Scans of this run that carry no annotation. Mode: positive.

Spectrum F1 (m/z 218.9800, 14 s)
62.9821: 15 | 82.9450: 41 | 86.9930: 10 | 90.9766: 11 | 159.0504: 100 | 177.0609: 56 | 202.0561: 5

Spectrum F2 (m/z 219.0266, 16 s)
62.9820: 7 | 80.9479: 3 | 82.9450: 100 | 90.9766: 27 | 98.9753: 5 | 116.9859: 4 | 159.0505: 26 | 177.0610: 22

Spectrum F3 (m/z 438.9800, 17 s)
62.9821: 4 | 80.9479: 10 | 135.0029: 3 | 199.9904: 5 | 381.0219: 15 | 403.0075: 100 | 404.0107: 6

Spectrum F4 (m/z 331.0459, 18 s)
56.9652: 41 | 72.9599: 9 | 80.9480: 8 | 125.1073: 13 | 142.0174: 8 | 164.0229: 13 | 199.0751: 25 | 200.0228: 9 | 201.0546: 10 | 217.0858: 13 | 225.0546: 67 | 231.0654: 9 | 243.0651: 75 | 261.0758: 17 | 269.0441: 41 | 287.0546: 100 | 305.0651: 32 | 331.0493: 65

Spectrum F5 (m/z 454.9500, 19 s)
80.9479: 44 | 96.9218: 10 | 396.9908: 100 | 397.9947: 6 | 408.9838: 7 | 418.9813: 32 | 454.9482: 7

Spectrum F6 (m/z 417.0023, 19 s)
62.9822: 5 | 80.9480: 6 | 199.9902: 29 | 255.0329: 10 | 269.0486: 4 | 323.0203: 6 | 337.0364: 5 | 359.0446: 9 | 381.0256: 100 | 382.0288: 5

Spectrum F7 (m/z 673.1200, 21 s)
199.9908: 6 | 203.0765: 3 | 204.0243: 7 | 315.0419: 3 | 315.0791: 82 | 337.0617: 100 | 381.0251: 31

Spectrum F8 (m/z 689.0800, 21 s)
315.0792: 100 | 316.0840: 5 | 353.0357: 15 | 396.9946: 10

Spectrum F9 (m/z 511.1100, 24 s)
143.1660: 3 | 160.0602: 3 | 199.0746: 4 | 225.0549: 13 | 243.0652: 19 | 260.2595: 3 | 261.0749: 4 | 269.0447: 14 | 287.0546: 42 | 305.0650: 18 | 331.0444: 100 | 332.0507: 3 | 349.0556: 4

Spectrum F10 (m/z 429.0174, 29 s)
90.9224: 3 | 136.0618: 19 | 160.0601: 7 | 199.0766: 5 | 225.0540: 25 | 243.0651: 29 | 269.0448: 16 | 287.0548: 53 | 305.0652: 22 | 331.0446: 100 | 332.0490: 15 | 352.1610: 5

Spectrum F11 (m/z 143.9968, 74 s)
56.9652: 3 | 84.9597: 100 | 97.0076: 20 | 102.9702: 23 | 120.0235: 37 | 120.9809: 9 | 122.0191: 49

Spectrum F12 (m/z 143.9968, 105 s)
56.9653: 4 | 78.9970: 4 | 84.9597: 100 | 97.0075: 17 | 102.9701: 25 | 120.0235: 44 | 120.9807: 10 | 122.0191: 48

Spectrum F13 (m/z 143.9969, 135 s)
78.9972: 6 | 84.9597: 100 | 97.0076: 27 | 102.9702: 24 | 120.0235: 69 | 120.9808: 12 | 122.0191: 72

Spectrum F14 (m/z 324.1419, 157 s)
59.1485: 80 | 59.3026: 67 | 70.4812: 100 | 96.0746: 79

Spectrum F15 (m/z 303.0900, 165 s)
216.0189: 71 | 217.0208: 4 | 244.0136: 100 | 303.0861: 67

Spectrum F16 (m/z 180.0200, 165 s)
56.9653: 100 | 97.9915: 34 | 105.0336: 14 | 116.0018: 38 | 116.9719: 13 | 123.0440: 3 | 134.0124: 29 | 152.0242: 4 | 180.0215: 12

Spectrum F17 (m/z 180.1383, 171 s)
56.9652: 100 | 97.9914: 31 | 116.0018: 36 | 116.9719: 18 | 134.0123: 25 | 140.0681: 5 | 180.1380: 54

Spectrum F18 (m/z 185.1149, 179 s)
84.9597: 52 | 102.9700: 12 | 110.9629: 2 | 120.9804: 3 | 134.0123: 2 | 143.9966: 8 | 162.0072: 9 | 185.1146: 100

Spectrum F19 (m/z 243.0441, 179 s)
56.9650: 4 | 179.0009: 15 | 197.0119: 100 | 198.0152: 4 | 215.0229: 35 | 220.0279: 5

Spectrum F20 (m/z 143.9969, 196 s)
56.9653: 5 | 60.9580: 6 | 78.9971: 4 | 79.0180: 25 | 84.9598: 83 | 88.0231: 20 | 97.0076: 28 | 102.0128: 5 | 102.9702: 21 | 120.0236: 60 | 120.9807: 7 | 121.9661: 5 | 122.0192: 100

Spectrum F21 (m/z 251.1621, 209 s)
53.9853: 6 | 61.9380: 7 | 89.0599: 10 | 111.9060: 7 | 117.0305: 7 | 154.1601: 7 | 173.0482: 7 | 229.0750: 13 | 251.1613: 100

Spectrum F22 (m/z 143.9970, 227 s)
60.9581: 7 | 78.9972: 5 | 79.0180: 16 | 84.9598: 72 | 88.0232: 11 | 97.0076: 26 | 102.9703: 18 | 120.0236: 47 | 120.9808: 8 | 122.0192: 100

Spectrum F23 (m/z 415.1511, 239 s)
112.9909: 34 | 131.0017: 28 | 149.0125: 19 | 225.0424: 26 | 251.0874: 18 | 341.1063: 100

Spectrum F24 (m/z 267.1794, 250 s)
62.9441: 2 | 83.0216: 18 | 118.8373: 3 | 150.9743: 3 | 207.1465: 25 | 220.9060: 3 | 225.1115: 3 | 267.1785: 100

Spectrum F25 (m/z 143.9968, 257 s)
56.9652: 6 | 60.9580: 8 | 70.0128: 6 | 79.0181: 35 | 84.9598: 77 | 88.0231: 26 | 97.0076: 23 | 102.9702: 16 | 120.0236: 46 | 120.9812: 10 | 121.9661: 9 | 122.0192: 100

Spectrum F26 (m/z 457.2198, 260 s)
96.8693: 4 | 147.0320: 5 | 203.0220: 6 | 256.0042: 4 | 257.0691: 19 | 275.0791: 33 | 342.7766: 4 | 385.1174: 30 | 395.2500: 4 | 457.2239: 100

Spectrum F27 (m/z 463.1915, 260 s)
52.0554: 3 | 135.0390: 11 | 185.7893: 5 | 191.0296: 7 | 245.0767: 5 | 263.0867: 11 | 391.1342: 22 | 463.1903: 100

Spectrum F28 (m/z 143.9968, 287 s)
56.9652: 11 | 60.9580: 9 | 62.9295: 15 | 79.0180: 51 | 84.9597: 72 | 88.0232: 39 | 97.0076: 17 | 102.9701: 17 | 103.9555: 10 | 120.0235: 22 | 120.9647: 7 | 120.9808: 6 | 121.9661: 99 | 122.0191: 100

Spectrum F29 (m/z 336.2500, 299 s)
52.0340: 4 | 105.0699: 12 | 202.8239: 7 | 269.1408: 8 | 304.2254: 22 | 336.2513: 100

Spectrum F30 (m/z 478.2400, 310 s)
117.0545: 100 | 117.9114: 7 | 173.0959: 24 | 251.1269: 10 | 291.9603: 7

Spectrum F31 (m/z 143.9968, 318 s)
56.9652: 12 | 60.9580: 17 | 62.9294: 17 | 70.0128: 9 | 79.0180: 77 | 84.9598: 67 | 88.0232: 55 | 97.0075: 14 | 102.9705: 12 | 103.9556: 10 | 120.0236: 24 | 120.9650: 9 | 120.9806: 8 | 121.9660: 100 | 122.0191: 72

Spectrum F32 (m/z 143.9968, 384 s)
56.9652: 12 | 60.9581: 11 | 62.9294: 16 | 70.0129: 11 | 79.0180: 79 | 84.9598: 36 | 88.0232: 72 | 102.9703: 8 | 103.9556: 11 | 120.9649: 9 | 121.9661: 100 | 122.0191: 23

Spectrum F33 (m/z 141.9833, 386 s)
56.9653: 11 | 59.9307: 12 | 60.9581: 3 | 70.0127: 11 | 72.9372: 8 | 79.0181: 100 | 88.0232: 83 | 90.9477: 3 | 113.9637: 7 | 118.9673: 63

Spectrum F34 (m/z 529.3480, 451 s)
295.8239: 5 | 361.2319: 100 | 362.2360: 12 | 529.3441: 19

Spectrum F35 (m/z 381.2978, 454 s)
58.9601: 42 | 112.0995: 61 | 117.8792: 53 | 129.0480: 68 | 136.0095: 56 | 145.0434: 100 | 227.0544: 56 | 339.2147: 49

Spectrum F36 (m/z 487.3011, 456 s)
57.0704: 37 | 263.0460: 34 | 319.1094: 53 | 375.1716: 100 | 376.1759: 10 | 431.2333: 17 | 451.3044: 26

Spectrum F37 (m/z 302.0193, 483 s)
63.9725: 5 | 70.0654: 10 | 72.9374: 13 | 90.9477: 6 | 101.9641: 5 | 112.0994: 100 | 116.9504: 8 | 132.9820: 5 | 236.2155: 5

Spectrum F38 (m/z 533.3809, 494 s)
182.8188: 5 | 185.1706: 6 | 253.1407: 100 | 255.1560: 43 | 324.3220: 6 | 469.0769: 12 | 533.3786: 10

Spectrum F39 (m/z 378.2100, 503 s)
165.0340: 5 | 333.1516: 10 | 335.1659: 56 | 337.1819: 94 | 338.1842: 8 | 346.6902: 4 | 353.1763: 5 | 355.1922: 100 | 356.1957: 6 | 378.2084: 6

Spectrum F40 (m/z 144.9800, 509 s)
62.9294: 19 | 103.9554: 12 | 121.9660: 100 | 144.9822: 4

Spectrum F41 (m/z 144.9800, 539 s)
62.9294: 20 | 103.9555: 10 | 120.9645: 4 | 121.9660: 100 | 144.9821: 4

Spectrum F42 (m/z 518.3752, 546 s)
229.8425: 8 | 249.0668: 9 | 305.1295: 32 | 361.1924: 100 | 398.1696: 8 | 417.2533: 42 | 473.3180: 17 | 484.0469: 8

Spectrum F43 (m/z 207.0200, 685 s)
115.9639: 100 | 116.9719: 3 | 133.9744: 41 | 156.9904: 5 | 165.9909: 10 | 184.0019: 16

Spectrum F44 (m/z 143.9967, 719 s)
56.9652: 14 | 60.9581: 10 | 61.9282: 4 | 62.9295: 13 | 70.0128: 13 | 79.0180: 100 | 84.9597: 59 | 88.0231: 73 | 97.0076: 6 | 97.0283: 4 | 102.9701: 14 | 103.9555: 6 | 120.0234: 7 | 120.9648: 17 | 120.9805: 6 | 121.9661: 65 | 122.0191: 26

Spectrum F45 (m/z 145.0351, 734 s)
62.9294: 5 | 84.9597: 13 | 97.0076: 10 | 102.9704: 3 | 121.9661: 30 | 122.0191: 100

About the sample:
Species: Homo sapiens
MS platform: Q Exactive
This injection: time: Visit1; clinical group: sleep deprivation; extract: methanol-water (4:1); sampling clock time: 17:20; material: blood plasma; method: C18 positive mode Q Exactive
Dataset: ONR Primary - Human-Plasma
